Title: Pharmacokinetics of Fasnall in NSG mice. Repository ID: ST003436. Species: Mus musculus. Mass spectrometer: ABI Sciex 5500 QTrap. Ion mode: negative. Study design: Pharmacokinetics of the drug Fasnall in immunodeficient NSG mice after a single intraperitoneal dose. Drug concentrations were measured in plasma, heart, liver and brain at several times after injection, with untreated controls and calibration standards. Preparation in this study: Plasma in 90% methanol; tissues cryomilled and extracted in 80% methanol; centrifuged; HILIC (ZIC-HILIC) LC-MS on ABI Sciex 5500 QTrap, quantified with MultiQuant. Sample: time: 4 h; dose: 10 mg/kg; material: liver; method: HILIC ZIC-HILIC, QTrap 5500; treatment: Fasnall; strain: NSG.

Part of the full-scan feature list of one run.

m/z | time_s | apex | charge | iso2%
227.202 | 15 | 1.3e3 | - | -
253.217 | 47 | 1.0e3 | - | -
227.202 | 59 | 2.1e3 | - | -
255.230 | 80 | 6.7e5 | - | -
253.217 | 80 | 1.5e5 | - | -
227.202 | 84 | 3.4e4 | - | -
269.249 | 84 | 2.8e4 | - | -
143.108 | 89 | 4.7e4 | - | -
78.960 | 92 | 2.9e2 | - | -
78.960 | 92 | 2.3e2 | - | -
227.202 | 155 | 4.4e3 | - | -
73.030 | 159 | 7.3e4 | - | -
88.052 | 159 | 2.9e4 | - | -
78.960 | 159 | 5.8e2 | - | -
78.960 | 169 | 3.5e2 | - | -
87.009 | 185 | 1.3e7 | - | -
71.014 | 185 | 2.8e5 | - | -
59.014 | 199 | 4.3e5 | - | -
44.998 | 218 | 9.6e5 | - | -
147.045 | 221 | 3.0e5 | - | -
62.033 | 247 | 2.4e6 | - | -
408.011 | 254 | 1.4e3 | - | -
408.011 | 264 | 1.1e4 | - | -
78.960 | 266 | 1.3e5 | - | -
78.960 | 269 | 1.4e5 | - | -
78.960 | 277 | 3.3e4 | - | -
408.011 | 289 | 2.7e4 | - | -
78.960 | 289 | 2.6e3 | - | -
408.011 | 292 | 3.1e4 | - | -
78.960 | 293 | 2.4e3 | - | -
408.011 | 298 | 1.4e4 | - | -
78.960 | 301 | 2.2e3 | - | -
78.960 | 306 | 1.3e3 | - | -
78.960 | 315 | 3.0e3 | - | -
87.009 | 315 | 2.1e3 | - | -
120.012 | 317 | 1.5e4 | - | -
78.960 | 319 | 1.6e4 | - | -
408.011 | 319 | 8.7e3 | - | -
408.011 | 321 | 1.0e4 | - | -
78.960 | 322 | 1.9e4 | - | -
78.960 | 324 | 2.2e4 | - | -
408.011 | 324 | 1.3e4 | - | -
78.960 | 327 | 1.7e4 | - | -
120.012 | 329 | 2.1e4 | - | -
408.011 | 329 | 8.0e3 | - | -
78.960 | 331 | 9.9e3 | - | -
99.009 | 333 | 1.2e3 | - | -
408.011 | 338 | 1.2e3 | - | -
78.960 | 344 | 1.3e3 | - | -
120.012 | 348 | 2.4e4 | - | -
272.900 | 355 | 7.9e4 | - | -
73.033 | 355 | 4.3e4 | - | -
78.960 | 355 | 8.8e2 | - | -
120.012 | 359 | 2.0e4 | - | -
78.960 | 359 | 6.2e3 | - | -
78.960 | 359 | 3.0e3 | - | -
408.011 | 361 | 6.1e3 | - | -
408.011 | 361 | 8.2e2 | - | -
408.011 | 368 | 9.0e4 | - | -
78.960 | 370 | 1.6e5 | - | -
102.056 | 372 | 1.5e6 | - | -
128.035 | 372 | 2.8e5 | - | -
78.960 | 372 | 2.1e5 | - | -
408.011 | 372 | 1.0e5 | - | -
78.960 | 374 | 1.5e5 | - | -
79.957 | 380 | 1.1e7 | - | -
408.011 | 380 | 2.7e4 | - | -
87.009 | 384 | 8.8e3 | - | -
88.040 | 386 | 3.4e5 | - | -
78.960 | 386 | 1.4e4 | - | -
115.004 | 388 | 8.6e4 | - | -
78.960 | 392 | 6.6e3 | - | -
408.011 | 394 | 1.9e3 | - | -
73.033 | 398 | 1.3e6 | - | -
99.009 | 398 | 1.7e5 | - | -
78.960 | 403 | 3.8e3 | - | -
120.012 | 405 | 1.5e4 | - | -
78.960 | 411 | 1.9e3 | - | -
408.011 | 411 | 1.6e3 | - | -
120.012 | 415 | 1.0e4 | - | -
120.012 | 428 | 8.5e3 | - | -
115.004 | 432 | 4.7e6 | - | -
71.014 | 432 | 1.7e6 | - | -
78.960 | 432 | 1.2e3 | - | -
71.014 | 434 | 1.5e6 | - | -
115.004 | 437 | 4.6e6 | - | -
408.011 | 445 | 8.3e2 | - | -
408.011 | 450 | 6.9e2 | - | -
120.012 | 454 | 3.3e4 | - | -
78.960 | 460 | 1.7e3 | - | -
408.011 | 460 | 4.8e2 | - | -
71.014 | 490 | 4.0e4 | - | -
71.014 | 503 | 1.9e4 | - | -
408.011 | 503 | 1.1e2 | - | -
87.009 | 511 | 2.1e3 | - | -
111.009 | 513 | 1.9e6 | - | -
173.009 | 513 | 1.6e5 | - | -
